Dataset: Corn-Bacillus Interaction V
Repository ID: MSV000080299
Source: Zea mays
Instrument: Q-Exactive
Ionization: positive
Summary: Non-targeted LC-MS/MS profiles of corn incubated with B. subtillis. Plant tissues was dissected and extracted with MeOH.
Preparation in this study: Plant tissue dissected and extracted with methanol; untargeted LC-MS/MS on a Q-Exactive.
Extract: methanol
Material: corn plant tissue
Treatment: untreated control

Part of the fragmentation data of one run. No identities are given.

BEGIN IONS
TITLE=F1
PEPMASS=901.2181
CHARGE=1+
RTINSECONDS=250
901.2224 517
717.8705 54
531.9859 60
516.2644 48
389.6747 50
273.2006 48
147.0441 999
140.0699 51
135.8876 47
119.0504 58
END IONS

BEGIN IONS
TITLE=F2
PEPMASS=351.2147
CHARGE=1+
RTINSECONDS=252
351.2148 999
321.1176 149
320.1049 30
319.1015 114
318.6752 23
289.0894 51
261.0954 28
230.1399 364
211.8304 24
202.1102 33
198.1736 23
161.0616 23
148.0880 27
143.8266 22
124.0883 36
123.1178 29
90.9767 175
81.0706 24
END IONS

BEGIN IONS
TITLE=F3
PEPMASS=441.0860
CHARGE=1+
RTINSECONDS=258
414.0999 100
413.0931 386
395.0877 254
382.0801 207
367.0548 262
364.0666 89
349.0424 89
270.0443 164
267.0567 94
257.0371 363
252.0314 446
240.0294 91
239.0229 999
222.0227 193
221.0157 193
213.0467 193
161.0616 247
147.0453 98
END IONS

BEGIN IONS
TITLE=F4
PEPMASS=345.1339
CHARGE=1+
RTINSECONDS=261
345.1344 203
314.1110 338
313.1064 999
313.0735 55
311.1855 36
299.0956 41
298.0844 34
295.0970 192
285.1162 130
270.0917 37
267.1058 49
253.0902 106
225.0946 104
195.1396 49
191.0702 210
131.0495 157
123.1179 37
80.9482 173
END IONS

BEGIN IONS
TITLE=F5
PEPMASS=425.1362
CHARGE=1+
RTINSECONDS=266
425.1362 999
381.8857 25
288.9247 51
257.0362 44
250.9421 53
240.0304 25
239.0270 142
233.0824 25
232.9315 136
220.9346 162
195.0353 25
187.0772 42
167.0728 148
167.0594 38
147.0442 429
107.0502 51
90.9767 162
END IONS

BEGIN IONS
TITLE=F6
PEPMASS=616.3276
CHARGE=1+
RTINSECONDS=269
541.2978 92
471.2821 55
470.2759 344
469.2729 999
366.2522 64
359.1610 90
358.1561 256
352.2365 61
277.2207 74
257.1435 58
256.1362 407
245.0851 58
231.0432 78
224.1134 53
147.0453 47
117.0923 51
95.0866 73
81.0708 71
END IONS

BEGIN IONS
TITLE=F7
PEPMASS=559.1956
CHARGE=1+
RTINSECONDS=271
412.3542 29
395.1532 47
304.1224 29
233.0814 52
185.0598 119
179.0726 43
164.0800 32
163.0754 577
161.0600 350
147.0460 51
137.9784 29
137.0600 162
133.0656 76
132.0538 45
131.0493 999
127.0402 37
103.0549 46
89.0604 39
END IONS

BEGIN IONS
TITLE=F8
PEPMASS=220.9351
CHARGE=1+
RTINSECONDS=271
203.1797 24
180.0675 35
178.1231 301
163.0772 142
163.0391 258
161.0617 23
157.9750 45
149.0244 24
135.0831 25
135.0459 101
134.0142 23
119.0493 364
111.9692 42
107.9213 25
107.1441 21
91.0550 98
90.9767 999
89.0311 21
END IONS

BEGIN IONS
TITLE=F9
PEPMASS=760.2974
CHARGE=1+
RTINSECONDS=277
384.1521 219
383.1492 877
368.1253 74
351.1230 80
323.1340 45
319.1009 47
291.1058 56
231.1020 79
229.0901 59
185.0771 180
184.0734 984
167.0701 99
148.0476 88
147.0441 999
125.0009 44
119.0494 76
107.0501 42
86.0966 120
END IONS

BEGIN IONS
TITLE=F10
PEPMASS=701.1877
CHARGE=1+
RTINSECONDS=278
372.1155 61
371.1125 245
332.0842 44
331.0809 174
181.0497 136
148.0474 97
147.0441 999
119.0493 78
91.0552 25
END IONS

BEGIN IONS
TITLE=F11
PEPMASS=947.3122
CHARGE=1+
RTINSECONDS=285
784.2657 220
783.2618 317
591.1931 51
429.1594 59
207.0652 218
205.0471 125
193.0860 216
191.0734 131
189.0549 88
179.0731 52
175.0391 83
162.0655 105
161.0598 999
147.0441 338
133.0648 345
119.0507 63
115.0556 63
105.0699 240
END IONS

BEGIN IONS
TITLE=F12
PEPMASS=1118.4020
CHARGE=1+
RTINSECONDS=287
563.1916 111
417.1552 66
400.1486 56
399.1442 190
381.1400 40
368.1299 43
367.1179 113
339.1225 69
307.1007 44
246.0844 125
245.0808 780
245.0582 34
181.0497 65
167.0704 121
148.0476 92
147.0441 999
119.0491 108
91.0543 56
END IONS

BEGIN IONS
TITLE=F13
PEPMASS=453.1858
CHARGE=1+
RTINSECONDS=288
413.2699 999
281.1018 638
END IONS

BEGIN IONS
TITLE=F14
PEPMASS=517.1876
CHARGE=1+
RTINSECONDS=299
353.1389 183
322.1156 277
321.1117 649
306.0920 132
290.0903 264
289.0857 608
261.0909 273
233.0972 153
199.0753 253
193.0863 182
191.0702 564
184.0732 331
168.0759 133
167.0704 999
147.0442 727
107.0503 134
104.1081 187
95.0865 129
END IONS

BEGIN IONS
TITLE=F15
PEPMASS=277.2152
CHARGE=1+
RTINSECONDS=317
235.1693 942
161.1325 310
151.1120 495
147.1169 400
135.1168 408
133.1013 356
121.1012 479
119.0856 332
109.1013 356
107.0855 636
105.0700 368
95.0856 728
95.0492 417
93.0700 999
91.0543 313
81.0701 768
81.0337 318
79.0545 504
END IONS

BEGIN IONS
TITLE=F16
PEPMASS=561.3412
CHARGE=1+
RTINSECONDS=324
561.3398 999
450.7915 20
389.2315 116
334.2126 21
333.2103 144
229.1464 21
195.1015 30
133.0868 19
123.1183 23
117.0922 42
109.1024 58
103.0401 83
95.0864 62
91.0552 20
90.0556 25
89.0606 78
81.0707 61
80.0552 18
END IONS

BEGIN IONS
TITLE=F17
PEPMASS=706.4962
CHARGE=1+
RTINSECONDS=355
664.4575 157
663.4539 402
609.3984 33
608.3947 206
607.3913 602
578.5216 35
577.5156 84
576.5074 66
552.3318 173
551.3284 546
497.2717 32
496.2690 290
495.2660 999
440.2067 128
439.2033 558
384.1441 63
383.1409 296
327.0776 120
END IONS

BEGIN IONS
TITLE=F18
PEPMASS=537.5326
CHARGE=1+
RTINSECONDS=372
300.3137 51
299.3054 256
283.2819 236
282.2834 999
282.2488 52
281.2945 325
149.1341 22
95.0864 44
81.0706 35
END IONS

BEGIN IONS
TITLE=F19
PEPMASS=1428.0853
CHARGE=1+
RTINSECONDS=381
696.5417 121
535.5023 71
534.4873 144
517.4821 81
516.4756 174
359.0343 73
300.0676 70
299.0605 150
280.2681 66
263.2556 187
262.2527 999
250.2573 77
239.0950 166
225.0428 93
167.0560 96
95.0865 66
91.0578 155
81.0701 79
END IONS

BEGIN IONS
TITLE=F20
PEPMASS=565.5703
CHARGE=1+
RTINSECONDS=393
327.3372 189
312.3192 22
311.3129 247
310.3153 888
310.2769 57
309.3265 257
300.3132 21
299.3047 171
293.2143 27
283.2823 220
282.2835 999
282.2493 56
281.2948 292
275.2051 71
95.0862 31
93.0704 34
END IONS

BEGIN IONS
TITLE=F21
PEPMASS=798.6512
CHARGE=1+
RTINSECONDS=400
732.4641 157
731.4610 336
619.5976 49
618.5833 71
601.5760 99
600.5721 192
356.3582 51
280.2673 69
263.2568 205
262.2528 999
250.2564 59
156.9657 59
124.0820 51
121.1026 53
117.0923 88
102.0676 60
94.0661 50
81.0708 53
END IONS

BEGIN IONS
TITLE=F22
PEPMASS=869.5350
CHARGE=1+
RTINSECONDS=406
803.5566 130
802.5525 629
801.5488 999
764.5809 55
593.2726 145
592.2798 56
533.2548 151
522.3127 122
521.3084 406
299.0756 45
259.0833 44
237.0828 38
184.0737 140
117.0923 42
95.0864 51
91.0398 37
85.0292 43
81.0700 68
END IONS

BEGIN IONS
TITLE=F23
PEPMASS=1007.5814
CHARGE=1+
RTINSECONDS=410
941.6132 160
940.6053 686
939.6016 999
684.3760 99
683.3600 208
660.3691 31
659.3601 132
521.3208 29
497.3150 31
421.1414 21
406.1915 25
405.1454 64
347.1009 26
243.0865 24
95.0864 21
85.0291 34
81.0709 24
END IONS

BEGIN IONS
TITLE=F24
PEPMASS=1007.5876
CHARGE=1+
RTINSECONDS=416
941.6245 138
940.6061 638
939.6015 999
777.5659 50
744.6869 29
684.3781 114
683.3605 197
660.3789 94
659.3752 140
521.3162 90
497.3095 27
478.8401 30
456.9258 26
421.1338 36
405.1426 74
347.1003 42
97.0293 44
81.0706 44
END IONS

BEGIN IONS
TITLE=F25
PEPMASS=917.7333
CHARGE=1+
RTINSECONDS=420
917.7263 999
638.4919 103
637.4902 289
525.5481 63
379.2722 60
320.2301 78
319.2300 266
293.2156 54
133.1025 81
121.1023 82
117.0925 87
113.9549 51
109.1021 107
95.0865 274
93.0706 171
83.0864 65
81.0707 262
79.0552 64
END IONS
